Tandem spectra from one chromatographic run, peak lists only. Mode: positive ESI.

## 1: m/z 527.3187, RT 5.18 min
{"peakList": [[527.320,100],[456.212,29],[427.285,28],[385.209,28],[235.203,36],[232.177,31],[227.131,29],[193.116,28],[181.120,28],[171.116,33],[169.110,32],[162.020,38],[160.160,31],[119.086,37]]}

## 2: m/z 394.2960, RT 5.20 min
{"peakList": [[357.231,37],[336.307,26],[335.306,58],[331.184,23],[291.250,39],[290.242,100],[268.266,59],[231.111,22],[198.068,23],[182.127,27],[156.081,26],[149.124,25],[126.052,37],[85.026,23]]}

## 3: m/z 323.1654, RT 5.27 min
{"peakList": [[323.165,100],[281.112,24],[245.106,17],[213.099,19],[210.077,18],[201.089,22],[177.094,25],[176.078,28],[175.076,18],[161.059,26],[144.054,16],[121.051,17],[119.083,19],[109.063,16]]}

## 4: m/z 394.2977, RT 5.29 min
{"peakList": [[394.294,100],[377.242,23],[346.284,21],[335.161,22],[306.981,21],[267.283,24],[227.073,21],[213.110,26],[173.064,32],[144.101,22],[127.073,22],[111.081,26],[104.068,21],[84.991,21]]}

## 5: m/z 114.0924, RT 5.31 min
{"peakList": [[114.092,100],[97.356,9]]}

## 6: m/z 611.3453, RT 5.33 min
{"peakList": [[611.344,100],[575.339,18],[450.001,18],[423.242,21],[331.256,18],[317.208,17],[253.150,22],[225.092,22],[211.095,17],[207.095,19],[175.145,19],[169.095,19],[151.125,18],[110.105,22]]}

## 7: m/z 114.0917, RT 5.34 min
{"peakList": [[114.091,100],[95.089,18]]}

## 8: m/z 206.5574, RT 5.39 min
{"peakList": [[195.054,16],[160.992,15],[105.034,100],[93.061,22]]}

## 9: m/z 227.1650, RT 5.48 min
{"peakList": [[227.165,94],[211.102,79],[210.161,68],[209.153,71],[185.190,74],[153.090,62],[149.056,100],[127.115,71],[123.078,53],[107.086,56],[97.099,56]]}

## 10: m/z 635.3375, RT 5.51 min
{"peakList": [[635.336,100],[455.240,20],[415.238,19],[388.236,20],[337.198,29],[337.108,23],[278.109,21],[267.153,19],[249.113,35],[243.196,20],[231.095,19],[227.135,27],[135.082,20],[119.087,25]]}

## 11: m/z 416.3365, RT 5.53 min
{"peakList": [[416.335,100],[414.332,25],[399.276,14],[391.148,15],[387.235,15],[383.275,19],[281.138,21],[245.138,14],[207.206,15],[139.059,14],[133.064,37],[100.880,14],[97.106,15],[85.025,15]]}

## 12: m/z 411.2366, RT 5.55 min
{"peakList": [[411.241,100],[409.162,41],[391.140,38],[350.200,26],[315.104,26],[293.131,29],[245.062,24],[241.196,26],[231.173,26],[187.110,25],[121.093,26],[104.110,23],[93.069,23],[85.063,27]]}

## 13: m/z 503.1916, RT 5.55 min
{"peakList": [[501.314,25],[501.271,27],[485.330,23],[337.130,20],[329.258,19],[317.175,21],[263.118,20],[194.095,28],[193.086,23],[187.151,33],[149.059,100],[109.104,19],[105.035,19],[95.085,19]]}

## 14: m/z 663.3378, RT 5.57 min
{"peakList": [[663.334,100],[626.408,10],[545.299,10],[475.229,24],[455.216,9],[454.253,10],[437.216,15],[381.200,9],[293.182,9],[289.145,11],[249.110,25],[231.143,9],[190.168,9],[163.114,8]]}

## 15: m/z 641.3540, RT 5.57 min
{"peakList": [[641.362,53],[639.381,34],[639.348,34],[623.337,81],[454.241,45],[453.247,69],[415.231,39],[397.223,69],[283.165,44],[245.143,97],[228.134,56],[227.128,100],[210.129,33],[171.100,45]]}

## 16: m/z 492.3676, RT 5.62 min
{"peakList": [[492.370,100],[283.129,9],[226.136,10],[225.116,10],[189.105,9],[184.072,14],[173.119,10],[167.112,10],[155.167,10],[125.097,9],[111.067,10],[104.108,11],[99.080,10],[85.029,14]]}

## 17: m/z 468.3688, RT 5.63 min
{"peakList": [[468.369,100],[451.255,6],[339.202,9],[308.144,7],[307.263,11],[305.180,6],[289.264,7],[273.176,7],[237.181,6],[227.165,6],[193.044,6],[181.112,6],[104.106,7],[93.064,6]]}

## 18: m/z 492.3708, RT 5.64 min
{"peakList": [[492.367,100],[471.331,14],[449.187,14],[336.248,15],[334.156,14],[282.216,15],[230.200,13],[200.114,14],[167.106,14],[161.099,16],[157.098,17],[149.134,13],[111.092,17],[100.112,15]]}

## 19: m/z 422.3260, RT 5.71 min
{"peakList": [[422.330,100],[420.311,9],[411.708,9],[405.165,12],[404.283,8],[385.100,8],[370.201,9],[354.292,8],[320.298,15],[240.156,9],[209.135,8],[177.112,8],[149.129,8],[123.117,9]]}

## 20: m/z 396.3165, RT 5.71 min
{"peakList": [[396.312,100],[379.304,40],[348.199,23],[333.290,27],[309.257,25],[305.211,25],[291.817,31],[235.154,26],[224.203,23],[223.190,24],[123.113,33],[123.042,37],[109.096,33],[93.071,27]]}

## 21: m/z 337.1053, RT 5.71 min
{"peakList": [[337.106,100],[335.183,30],[320.212,27],[319.229,25],[317.091,26],[277.180,26],[261.217,22],[237.202,23],[195.120,34],[175.119,28],[157.105,28],[130.067,30],[119.050,30],[105.070,21]]}

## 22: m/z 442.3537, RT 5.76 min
{"peakList": [[442.354,100],[426.141,8],[423.331,12],[423.248,7],[245.231,7],[243.050,9],[219.211,7],[209.123,7],[199.154,8],[155.110,8],[145.052,7],[133.105,9],[109.067,8],[85.030,9]]}

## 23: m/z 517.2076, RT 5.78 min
{"peakList": [[515.374,15],[351.144,28],[307.115,21],[294.176,13],[273.182,14],[258.104,14],[253.200,18],[217.143,20],[193.084,38],[167.071,15],[149.060,100],[125.001,14],[121.089,14],[105.034,29]]}

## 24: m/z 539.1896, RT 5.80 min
{"peakList": [[539.188,100],[537.365,9],[412.193,8],[406.163,11],[399.185,9],[299.225,8],[261.217,8],[245.134,8],[230.143,9],[201.092,10],[161.013,8],[146.102,10],[133.087,11],[131.089,13]]}

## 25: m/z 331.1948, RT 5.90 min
{"peakList": [[331.200,61],[314.197,26],[313.186,36],[277.269,32],[267.195,28],[262.138,23],[253.212,42],[205.188,25],[202.992,25],[196.055,20],[195.051,20],[167.035,22],[149.061,100],[135.043,22]]}

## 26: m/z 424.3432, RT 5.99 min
{"peakList": [[424.344,51],[405.163,5],[323.314,13],[322.311,100]]}

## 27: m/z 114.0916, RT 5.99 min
{"peakList": [[114.091,100]]}

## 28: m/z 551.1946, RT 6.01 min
{"peakList": [[514.593,19],[409.264,10],[353.324,9],[342.102,10],[341.104,21],[340.142,8],[273.255,10],[217.042,8],[194.090,12],[193.088,62],[188.107,8],[150.060,18],[149.060,100],[133.099,9]]}

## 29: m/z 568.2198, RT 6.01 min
{"peakList": [[568.220,34],[415.228,18],[363.230,17],[341.100,65],[335.132,24],[304.245,21],[234.166,17],[228.177,17],[194.094,17],[193.088,100],[149.060,85],[111.061,17],[105.068,17],[105.034,29]]}

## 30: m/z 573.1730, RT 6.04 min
{"peakList": [[573.173,100],[538.350,15],[508.287,16],[457.335,15],[415.264,15],[366.147,20],[365.141,34],[303.148,15],[299.115,18],[265.187,17],[233.155,15],[213.174,16],[125.099,15],[113.059,17]]}

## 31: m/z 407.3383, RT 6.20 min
{"peakList": [[407.341,100],[385.213,22],[360.086,22],[319.293,25],[239.150,42],[214.223,20],[207.135,20],[197.052,27],[195.119,28],[167.179,42],[141.098,22],[125.128,20],[123.084,24],[91.071,40]]}

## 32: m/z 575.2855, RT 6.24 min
{"peakList": [[575.286,100],[573.341,9],[495.387,15],[461.271,7],[455.336,10],[413.213,8],[369.233,6],[310.151,6],[294.832,6],[251.192,7],[193.130,7],[184.078,6],[133.086,15],[93.071,6]]}

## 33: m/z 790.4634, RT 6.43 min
{"peakList": [[695.468,7],[694.479,44],[693.474,100],[689.536,7],[675.460,6],[656.415,6],[631.432,8],[600.436,6],[592.285,6],[455.279,6],[381.193,7],[349.273,6],[312.208,6],[95.086,6]]}

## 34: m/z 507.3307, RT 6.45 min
{"peakList": [[507.328,100],[429.318,21],[357.685,12],[315.273,10],[307.182,10],[291.156,12],[235.080,11],[217.143,10],[199.111,10],[145.044,13],[143.106,11],[133.070,13],[97.104,15],[91.057,12]]}

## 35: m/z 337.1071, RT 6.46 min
{"peakList": [[337.103,100],[335.250,17],[332.750,14],[329.666,20],[319.274,14],[293.215,22],[222.110,13],[176.150,20],[173.869,4],[165.091,9],[147.126,20],[109.098,20]]}

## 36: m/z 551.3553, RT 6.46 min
{"peakList": [[551.354,100],[549.345,32],[549.281,16],[473.346,55],[465.241,18],[339.211,17],[333.182,15],[307.150,15],[304.139,23],[279.199,15],[227.115,16],[207.168,15],[133.086,37],[125.093,15]]}

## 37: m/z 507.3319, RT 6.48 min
{"peakList": [[507.326,100],[504.807,20],[498.918,25],[429.312,34],[291.197,20],[289.202,18],[278.184,19],[246.141,21],[239.152,18],[229.152,20],[207.174,20],[177.115,24],[151.095,18],[133.085,35]]}

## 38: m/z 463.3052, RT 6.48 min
{"peakList": [[463.305,100],[461.371,15],[385.294,16],[385.227,17],[365.208,16],[353.206,15],[317.178,15],[284.174,16],[270.060,16],[247.086,15],[235.065,15],[199.066,17],[99.118,14],[89.023,19]]}

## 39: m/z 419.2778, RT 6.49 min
{"peakList": [[419.275,100],[400.713,21],[301.146,22],[293.147,29],[272.073,23],[245.161,23],[187.020,22],[177.167,24],[169.013,26],[146.092,25],[135.083,22],[133.086,24],[106.084,24],[85.105,28]]}

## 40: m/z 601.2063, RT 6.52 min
{"peakList": [[601.205,100],[599.394,7],[510.426,7],[480.158,7],[416.258,8],[415.178,7],[381.094,13],[233.078,28],[179.115,9],[177.111,10],[175.149,7],[134.093,8],[133.082,9],[109.063,7]]}

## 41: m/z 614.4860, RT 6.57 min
{"peakList": [[614.489,100],[598.459,25],[597.448,20],[593.843,32],[278.132,21],[227.131,30],[211.213,24],[203.101,23],[138.140,24],[133.108,22],[133.086,48],[127.149,23],[117.090,23],[89.057,25]]}

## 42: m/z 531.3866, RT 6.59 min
{"peakList": [[531.387,100],[529.355,10],[449.343,5],[399.291,6],[368.306,6],[345.247,5],[329.179,6],[325.264,5],[251.198,5],[233.076,7],[227.131,6],[177.114,8],[151.074,6],[97.101,6]]}

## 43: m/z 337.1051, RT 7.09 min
{"peakList": [[337.105,100],[335.255,16],[335.195,24],[329.682,5],[316.205,16],[283.173,15],[277.146,12],[211.124,14],[183.063,16],[169.193,21],[109.069,29],[97.065,26]]}

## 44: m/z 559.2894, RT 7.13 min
{"peakList": [[559.289,100],[479.408,7],[440.350,8],[439.337,13],[415.320,7],[288.080,6],[285.245,6],[265.102,6],[195.061,6],[187.149,7],[175.095,6],[165.094,7],[133.086,11],[113.099,6]]}

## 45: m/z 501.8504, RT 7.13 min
{"peakList": [[499.832,62],[494.331,61],[493.338,100],[395.727,45],[333.180,51],[251.078,49],[189.154,59],[188.101,62],[177.108,52],[144.082,58],[143.085,55],[133.084,51],[125.000,46],[89.063,58]]}

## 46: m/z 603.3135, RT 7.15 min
{"peakList": [[603.316,100],[523.431,5],[523.415,6],[484.370,10],[483.367,6],[454.376,4],[391.338,4],[351.723,4],[294.189,4],[243.123,6],[239.083,6],[229.162,5],[175.095,4],[153.100,4]]}

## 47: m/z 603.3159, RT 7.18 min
{"peakList": [[603.315,100],[523.416,4],[523.365,5],[485.380,3],[483.365,12],[483.323,2],[323.255,2],[287.147,2],[243.118,3],[239.085,4],[195.060,4],[187.108,2],[162.990,2],[113.143,3]]}

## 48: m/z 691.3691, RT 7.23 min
{"peakList": [[691.367,100],[612.419,2],[611.473,2],[611.406,3],[592.429,2],[591.440,3],[590.437,3],[573.422,2],[572.421,6],[571.416,16],[345.069,2],[205.048,2],[165.094,2],[159.121,2]]}

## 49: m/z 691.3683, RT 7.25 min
{"peakList": [[691.367,100],[612.487,3],[592.440,4],[590.430,3],[589.414,2],[587.418,4],[572.427,3],[571.417,11],[523.363,2],[399.241,2],[265.100,2],[237.217,2],[205.142,2],[126.080,2]]}

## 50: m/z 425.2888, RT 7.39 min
{"peakList": [[425.286,100],[423.278,12],[348.316,10],[331.160,9],[309.220,9],[285.189,10],[269.186,11],[236.128,9],[203.022,9],[191.141,14],[187.115,10],[180.988,12],[170.810,9],[96.105,11]]}

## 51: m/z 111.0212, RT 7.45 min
{"peakList": [[109.024,100],[100.016,97],[100.001,81],[99.935,59],[98.962,57]]}

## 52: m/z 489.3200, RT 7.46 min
{"peakList": [[489.318,100],[469.338,18],[392.793,18],[382.217,18],[373.218,22],[347.178,18],[277.070,19],[215.109,18],[195.105,29],[189.160,22],[177.114,32],[133.087,18],[109.107,19],[105.072,22]]}

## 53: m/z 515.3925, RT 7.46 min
{"peakList": [[515.393,100],[513.353,10],[478.237,7],[465.312,8],[435.378,7],[412.788,6],[361.239,7],[314.740,7],[279.142,7],[227.130,8],[213.131,7],[184.048,9],[175.072,8],[107.086,6]]}

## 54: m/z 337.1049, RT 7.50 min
{"peakList": [[337.105,100],[335.252,23],[313.890,14],[294.132,25],[181.086,20],[175.140,15],[158.113,27],[136.037,37],[108.079,19]]}

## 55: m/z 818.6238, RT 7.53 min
{"peakList": [[818.615,100],[816.536,24],[815.569,24],[815.524,24],[801.576,33],[797.592,24],[738.972,22],[682.264,24],[663.466,22],[343.314,30],[255.264,29],[177.113,52],[133.086,43],[89.060,28]]}

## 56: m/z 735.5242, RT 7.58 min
{"peakList": [[735.522,100],[732.573,4],[732.428,3],[715.571,3],[650.429,3],[534.471,3],[423.234,3],[321.163,3],[206.980,3],[184.072,5],[181.981,3],[168.096,3],[149.099,3],[133.094,3]]}

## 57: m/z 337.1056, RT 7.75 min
{"peakList": [[337.102,100],[335.379,6],[335.288,15],[335.170,10],[318.272,7],[297.206,13],[292.320,3],[256.038,13],[255.162,15],[235.240,11],[232.098,17],[170.200,14],[130.063,10],[98.110,17]]}

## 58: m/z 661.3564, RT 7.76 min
{"peakList": [[661.358,100],[659.438,5],[588.492,3],[581.456,5],[542.406,6],[541.409,14],[537.390,5],[483.367,5],[462.040,5],[351.148,4],[303.210,4],[248.921,3],[190.996,4],[115.077,4]]}

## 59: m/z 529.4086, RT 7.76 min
{"peakList": [[529.407,100],[526.410,5],[451.381,8],[449.378,17],[317.208,7],[262.183,5],[249.066,7],[239.153,6],[229.122,5],[217.121,7],[165.138,5],[137.135,6],[134.090,6],[89.060,9]]}

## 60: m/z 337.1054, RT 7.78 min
{"peakList": [[337.106,100],[335.179,16],[333.847,11],[321.275,12],[319.180,9],[311.127,17],[221.225,12],[215.999,9],[213.265,12],[186.091,10],[171.204,13],[157.130,24],[139.083,14],[105.035,14]]}

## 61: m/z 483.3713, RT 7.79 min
{"peakList": [[483.370,100],[481.372,33],[459.250,15],[411.753,14],[405.347,20],[383.336,17],[325.275,13],[227.126,26],[190.120,15],[189.116,20],[171.103,12],[125.095,21],[107.088,13],[95.087,14]]}

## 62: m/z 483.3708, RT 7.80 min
{"peakList": [[483.366,100],[481.361,33],[464.399,21],[463.399,31],[311.127,17],[227.136,18],[193.003,15],[189.114,15],[187.152,15],[143.112,19],[126.101,18],[125.059,18],[107.092,16],[97.099,16]]}

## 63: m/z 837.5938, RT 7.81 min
{"peakList": [[837.595,100],[835.619,7],[835.526,6],[834.981,7],[834.647,6],[763.481,6],[737.524,7],[736.525,9],[717.520,6],[523.364,7],[415.232,6],[307.052,6],[302.213,6],[127.073,6]]}

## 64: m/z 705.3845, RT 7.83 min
{"peakList": [[705.385,100],[703.469,5],[702.465,4],[633.242,4],[586.441,7],[585.428,17],[529.292,4],[405.305,4],[361.281,4],[310.136,4],[291.069,4],[269.178,4],[183.112,4],[89.060,5]]}

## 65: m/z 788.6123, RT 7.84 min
{"peakList": [[788.614,61],[787.089,20],[786.605,16],[777.503,18],[692.504,40],[691.494,100],[691.436,31],[505.100,21],[448.381,21],[241.042,19],[205.128,16],[189.009,20],[184.050,19],[133.071,16]]}

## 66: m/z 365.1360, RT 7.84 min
{"peakList": [[365.137,100],[363.216,14],[363.178,17],[243.186,4],[229.023,14],[178.081,8],[177.101,13],[156.113,20],[123.120,19],[95.086,25],[93.064,24]]}

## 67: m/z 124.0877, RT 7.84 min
{"peakList": [[124.087,100],[122.385,10],[115.265,4]]}

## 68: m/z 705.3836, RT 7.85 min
{"peakList": [[705.384,100],[703.498,4],[702.450,4],[605.498,4],[603.440,5],[586.436,11],[585.433,10],[542.424,4],[541.409,4],[504.661,4],[405.291,4],[255.286,4],[251.151,4],[240.072,4]]}

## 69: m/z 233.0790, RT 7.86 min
{"peakList": [[233.079,100],[210.973,17],[181.120,14]]}

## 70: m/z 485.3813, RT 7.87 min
{"peakList": [[485.382,100],[483.266,6],[347.181,8],[335.292,9],[251.132,6],[239.243,6],[227.098,8],[195.120,6],[193.149,6],[189.135,6],[178.988,7],[151.110,6],[133.087,7],[127.077,9]]}

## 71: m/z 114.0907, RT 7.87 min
{"peakList": [[114.089,100],[103.952,17],[102.509,28]]}

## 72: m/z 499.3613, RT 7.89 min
{"peakList": [[499.358,100],[497.362,39],[497.300,24],[497.262,22],[481.381,24],[477.897,25],[446.367,31],[424.251,25],[383.292,28],[381.268,29],[377.245,23],[299.159,27],[227.125,26],[127.080,24]]}

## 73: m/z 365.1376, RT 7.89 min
{"peakList": [[365.134,100],[363.256,10],[349.318,19],[348.262,13],[347.192,13],[284.300,13],[282.185,17],[249.146,16],[248.130,15],[233.158,12],[231.110,17],[204.843,3],[133.087,15],[107.848,3]]}

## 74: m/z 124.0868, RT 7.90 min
{"peakList": [[124.556,8],[124.114,26],[124.088,100]]}

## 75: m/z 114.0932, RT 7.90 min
{"peakList": [[114.093,100],[81.652,6]]}

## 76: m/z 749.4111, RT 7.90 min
{"peakList": [[749.410,100],[665.366,7],[648.474,7],[630.460,12],[629.454,27],[309.046,8],[287.143,7],[241.150,10],[187.149,9],[175.136,8],[173.138,9],[133.082,7],[117.090,7],[96.090,7]]}

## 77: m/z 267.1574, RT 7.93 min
{"peakList": [[267.155,100],[205.190,19],[175.151,17],[164.072,25],[151.113,21]]}

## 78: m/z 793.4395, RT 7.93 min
{"peakList": [[793.432,100],[713.549,12],[693.498,13],[692.492,14],[673.474,9],[666.414,8],[483.315,8],[416.047,8],[396.302,7],[363.202,9],[343.274,7],[337.106,8],[259.154,8],[150.096,9]]}

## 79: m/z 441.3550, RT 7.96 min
{"peakList": [[441.353,100],[439.509,26],[438.508,24],[438.465,19],[416.214,18],[406.448,19],[406.347,16],[387.314,15],[326.299,19],[317.172,15],[284.891,17],[245.222,17],[202.872,25],[102.070,18]]}

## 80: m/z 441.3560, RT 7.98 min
{"peakList": [[441.354,100],[439.509,11],[438.502,7],[425.328,11],[421.357,11],[382.322,7],[361.334,9],[361.293,9],[200.156,12],[190.059,7],[168.104,9],[122.855,7],[110.099,8],[107.082,10]]}

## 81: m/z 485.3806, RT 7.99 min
{"peakList": [[485.382,100],[467.369,5],[435.765,7],[307.103,7],[289.241,6],[283.163,5],[281.998,5],[251.123,5],[247.097,5],[173.161,6],[144.145,5],[117.090,7],[115.107,6],[89.063,5]]}

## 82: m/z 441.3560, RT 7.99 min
{"peakList": [[441.355,100],[439.509,24],[439.354,12],[438.491,12],[424.463,10],[424.220,15],[422.179,11],[280.039,10],[278.285,10],[265.194,10],[254.260,10],[162.909,12],[158.965,11],[121.102,12]]}

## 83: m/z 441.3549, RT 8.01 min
{"peakList": [[441.354,100],[439.836,10],[439.502,16],[439.352,11],[439.256,11],[438.507,15],[402.339,11],[233.998,10],[233.082,11],[200.012,9],[186.091,12],[175.132,11],[162.114,13],[111.117,13]]}

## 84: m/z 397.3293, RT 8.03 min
{"peakList": [[397.331,100],[381.306,21],[380.319,17],[378.248,17],[378.143,23],[373.122,19],[358.942,14],[351.058,17],[326.806,19],[315.819,25],[296.301,15],[280.298,17],[161.013,15],[145.813,16]]}

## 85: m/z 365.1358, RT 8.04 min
{"peakList": [[365.136,100],[363.286,16],[346.280,19],[343.118,11],[327.306,11],[317.051,11],[260.229,20],[207.092,11],[181.069,17],[136.970,15],[136.051,16]]}

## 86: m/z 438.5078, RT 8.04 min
{"peakList": [[438.502,100],[437.000,10],[423.346,13],[419.368,8],[378.337,12],[377.276,18],[369.162,8],[315.146,15],[299.156,12],[249.163,11],[214.919,13],[193.889,10],[183.098,13],[151.098,13]]}

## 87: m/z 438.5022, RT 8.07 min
{"peakList": [[438.504,100],[421.349,16],[406.391,15],[337.110,21],[271.152,18],[269.181,17],[265.239,16],[263.180,19],[242.289,22],[240.996,23],[233.198,18],[187.149,18],[183.098,19],[161.134,15]]}

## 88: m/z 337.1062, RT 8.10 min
{"peakList": [[337.104,100],[335.233,12],[319.282,7],[319.197,8],[311.073,6],[297.151,7],[289.166,9],[225.157,9],[213.052,9],[184.134,8]]}

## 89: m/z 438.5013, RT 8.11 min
{"peakList": [[438.504,100],[423.382,9],[385.306,11],[318.283,10],[298.058,11],[289.931,12],[272.018,14],[269.030,10],[233.192,13],[202.166,10],[187.222,11],[127.057,12],[126.913,13],[113.059,12]]}

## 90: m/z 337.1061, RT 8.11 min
{"peakList": [[337.106,100],[294.845,6],[294.178,11],[258.859,9],[195.174,11],[163.150,8],[101.059,11]]}

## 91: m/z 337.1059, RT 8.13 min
{"peakList": [[337.105,100],[335.299,10],[335.181,12],[322.339,7],[321.164,13],[293.145,7],[290.275,9],[199.016,12],[173.153,12],[167.921,9]]}

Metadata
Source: Homo sapiens
Mass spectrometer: maXis
Study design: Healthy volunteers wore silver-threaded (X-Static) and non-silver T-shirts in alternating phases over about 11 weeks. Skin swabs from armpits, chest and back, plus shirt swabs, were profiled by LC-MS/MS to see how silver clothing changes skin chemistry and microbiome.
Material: skin swab, armpit
Clinical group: healthy
Method: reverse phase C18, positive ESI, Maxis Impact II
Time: Week 11
Data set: Lululemon clothes study
Tags: clothes, beauty
MassIVE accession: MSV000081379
